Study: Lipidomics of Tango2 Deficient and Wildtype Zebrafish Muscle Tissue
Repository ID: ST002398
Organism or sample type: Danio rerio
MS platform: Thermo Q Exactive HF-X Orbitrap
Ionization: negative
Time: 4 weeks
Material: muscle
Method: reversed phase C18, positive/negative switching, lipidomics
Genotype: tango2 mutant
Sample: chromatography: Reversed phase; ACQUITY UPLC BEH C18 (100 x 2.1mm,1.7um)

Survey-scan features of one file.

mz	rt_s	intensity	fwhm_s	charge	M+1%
440.996	9	2.3e5	9	-	-
861.055	10	2.7e5	9	-	-
680.028	12	2.0e5	19	-	-
222.842	12	1.6e5	56	-	-
415.017	16	1.9e5	22	-	-
344.996	16	1.4e5	11	-	-
862.587	17	8.8e5	16	-	-
895.135	17	2.1e5	30	-	-
253.827	19	1.5e5	13	-	-
203.832	20	2.7e5	53	-	-
867.082	20	2.5e5	7	-	-
851.105	20	2.1e5	13	-	-
297.153	20	1.5e5	10	-	-
337.205	22	1.5e5	22	-	-
320.996	23	2.0e5	14	-	-
921.172	23	1.7e5	12	-	-
218.930	25	1.7e5	16	-	-
315.833	25	1.7e5	16	-	-
303.939	25	1.2e5	19	-	-
491.049	26	2.0e5	40	-	-
374.245	26	2.0e5	16	-	-
385.009	26	1.8e5	28	-	-
412.012	29	1.5e5	9	-	-
229.874	30	1.6e5	25	-	-
1566.969	32	2.9e5	55	-	-
249.978	33	2.2e5	17	-	-
864.544	35	3.4e5	6	-	-
440.996	35	2.3e5	40	-	-
796.086	38	2.6e5	32	-	-
878.079	38	2.3e5	12	-	-
610.207	40	1.8e5	12	-	-
374.245	42	2.2e5	26	-	-
861.055	43	2.5e5	36	-	-
1466.973	43	1.9e5	20	-	-
910.143	45	1.8e5	16	-	-
301.863	45	1.7e5	10	-	-
862.624	46	9.8e5	7	1	36
863.546	48	1.0e6	35	-	-
332.997	48	1.5e5	20	-	-
862.541	51	3.0e5	7	-	-
1666.964	52	3.3e5	20	-	-
813.073	52	2.2e5	24	-	-
337.205	52	1.5e5	20	-	-
680.028	54	1.9e5	13	-	-
230.956	54	1.6e5	16	-	-
669.052	55	2.0e5	33	-	-
599.050	56	1.5e5	11	-	-
341.003	58	1.8e5	20	-	-
216.989	58	1.1e5	10	-	-
249.978	59	2.3e5	23	-	-
878.078	59	1.9e5	16	-	-
863.615	61	4.8e5	13	-	-
432.123	61	2.8e5	21	-	-
864.554	62	3.3e5	10	-	-
481.009	63	2.5e5	30	-	-
415.016	63	2.1e5	19	-	-
207.837	65	2.0e6	10	-	-
205.840	65	1.6e6	7	-	-
209.834	66	7.3e5	6	-	-
791.383	68	1.7e6	5	-	-
531.531	69	2.1e6	8	-	-
1166.712	69	1.7e6	5	-	-
527.271	69	1.5e6	6	-	-
282.085	69	1.3e6	6	-	-
489.327	69	1.2e6	6	-	-
218.913	69	1.0e6	13	-	-
656.317	70	1.6e6	8	-	-
553.284	70	1.5e6	5	-	-
284.138	70	1.5e6	8	2	43
498.291	70	1.5e6	7	-	-
908.430	70	1.4e6	4	-	-
1194.681	70	1.4e6	5	-	-
648.381	70	1.4e6	5	-	-
837.340	70	1.1e6	5	-	-
683.252	70	1.1e6	5	-	-
694.273	70	1.0e6	5	-	-
234.063	70	9.5e5	8	-	-
607.231	70	8.0e5	5	-	-
539.272	70	6.8e5	12	-	-
514.289	70	6.2e5	12	-	-
665.267	70	4.4e5	9	-	-
605.234	71	1.6e6	8	-	-
700.328	71	1.1e6	11	-	-
623.255	71	7.7e5	7	-	-
563.234	71	7.3e5	5	-	-
333.156	71	7.0e5	7	-	-
511.276	71	6.1e5	9	-	-
665.303	71	5.6e5	9	-	-
551.272	71	4.6e5	15	-	-
597.314	71	3.8e5	12	-	-
465.235	73	8.0e5	15	-	-
403.198	73	6.6e5	15	-	-
663.287	73	5.7e5	7	-	-
347.172	73	5.4e5	12	-	-
463.220	73	5.2e5	11	-	-
421.209	73	4.7e5	16	-	-
677.303	73	3.7e5	9	-	-
513.291	74	1.8e6	9	-	-
649.127	74	1.6e6	8	1	40
449.240	74	9.8e5	11	-	-
246.150	74	8.9e5	12	-	-
527.306	74	8.2e5	5	-	-
391.198	74	7.3e5	15	-	-
357.192	74	7.2e5	15	-	-
583.295	74	6.6e5	7	-	-
523.278	74	6.3e5	13	-	-
445.245	74	6.0e5	11	-	-
565.324	74	5.8e5	11	-	-
595.299	74	5.6e5	7	-	-
759.355	74	5.5e5	7	-	-
389.183	74	5.2e5	15	-	-
493.267	74	5.2e5	14	-	-
621.351	74	5.1e5	11	-	-
668.401	74	4.6e5	8	-	-
447.261	74	4.5e5	12	-	-
609.277	74	4.4e5	8	-	-
721.330	74	4.3e5	9	-	-
649.309	74	4.1e5	11	-	-
359.209	74	3.6e5	12	-	-
283.155	74	3.5e5	12	-	-
359.172	74	3.5e5	11	-	-
241.108	74	3.2e5	12	-	-
535.240	74	3.2e5	9	-	-
605.320	74	3.1e5	7	-	-
509.297	74	2.8e5	11	-	-
331.141	74	2.7e5	9	-	-
473.240	74	2.6e5	8	-	-
447.135	75	1.3e6	7	-	-
657.219	75	1.1e6	7	1	26
431.267	75	8.3e5	11	-	-
489.272	75	7.9e5	14	1	30
545.261	75	7.5e5	9	-	-
495.282	75	5.4e5	11	-	-
625.346	75	5.1e5	7	-	-
375.203	75	5.0e5	11	-	-
228.161	75	5.0e5	11	-	-
419.193	75	4.9e5	15	-	-
609.351	75	4.8e5	8	-	-
545.298	75	4.4e5	9	-	-
503.288	75	4.0e5	11	-	-
519.282	75	3.9e5	14	-	-
609.314	75	3.7e5	8	-	-
429.214	75	3.6e5	11	-	-
433.209	75	3.4e5	9	-	-
507.246	75	3.3e5	8	-	-
401.219	75	3.1e5	9	-	-
846.082	75	2.8e5	8	-	-
667.393	75	2.8e5	9	-	-
643.357	75	2.7e5	8	-	-
471.025	75	2.6e5	40	-	-
269.122	77	1.0e6	8	-	-
225.150	77	9.6e5	11	-	-
373.188	77	8.8e5	12	-	-
447.225	77	7.9e5	15	-	-
633.258	77	7.8e5	7	-	-
415.235	77	7.5e5	13	-	-
645.363	77	6.6e5	8	-	-
579.304	77	6.6e5	11	-	-
559.220	77	6.1e5	12	-	-
547.315	77	6.1e5	12	-	-
521.262	77	5.9e5	13	-	-
543.225	77	5.6e5	11	-	-
535.312	77	5.4e5	11	-	-
567.304	77	5.4e5	13	-	-
325.202	77	5.3e5	12	-	-
329.161	77	5.2e5	15	-	-
659.292	77	4.9e5	8	-	-
471.261	77	4.6e5	11	-	-
433.245	77	4.4e5	14	-	-
473.277	77	4.3e5	11	-	-
561.293	77	4.3e5	12	-	-
491.252	77	4.2e5	12	-	-
315.182	77	4.2e5	15	-	-
371.208	77	4.1e5	14	-	-
683.388	77	4.1e5	8	-	-
521.298	77	3.9e5	14	-	-
591.340	77	3.8e5	14	-	-
591.304	77	3.7e5	11	-	-
379.198	77	3.5e5	7	-	-
679.393	77	3.5e5	9	-	-
257.140	77	3.3e5	12	-	-
577.288	77	3.2e5	9	-	-
639.362	77	3.2e5	11	-	-
475.292	77	3.1e5	14	-	-
489.236	77	2.9e5	7	-	-
557.335	77	2.8e5	17	-	-
381.231	77	2.8e5	24	-	-
385.224	77	2.7e5	8	-	-
431.230	78	9.7e5	13	-	-
505.267	78	7.7e5	15	1	38
218.923	78	7.2e5	9	-	-
507.282	78	7.1e5	13	-	-
273.135	78	6.1e5	15	-	-
317.161	78	6.0e5	12	-	-
387.203	78	5.6e5	14	-	-
477.272	78	5.5e5	9	-	-
477.235	78	5.2e5	12	-	-
417.250	78	4.9e5	9	-	-
551.309	78	4.7e5	8	-	-
537.257	78	4.5e5	12	-	-
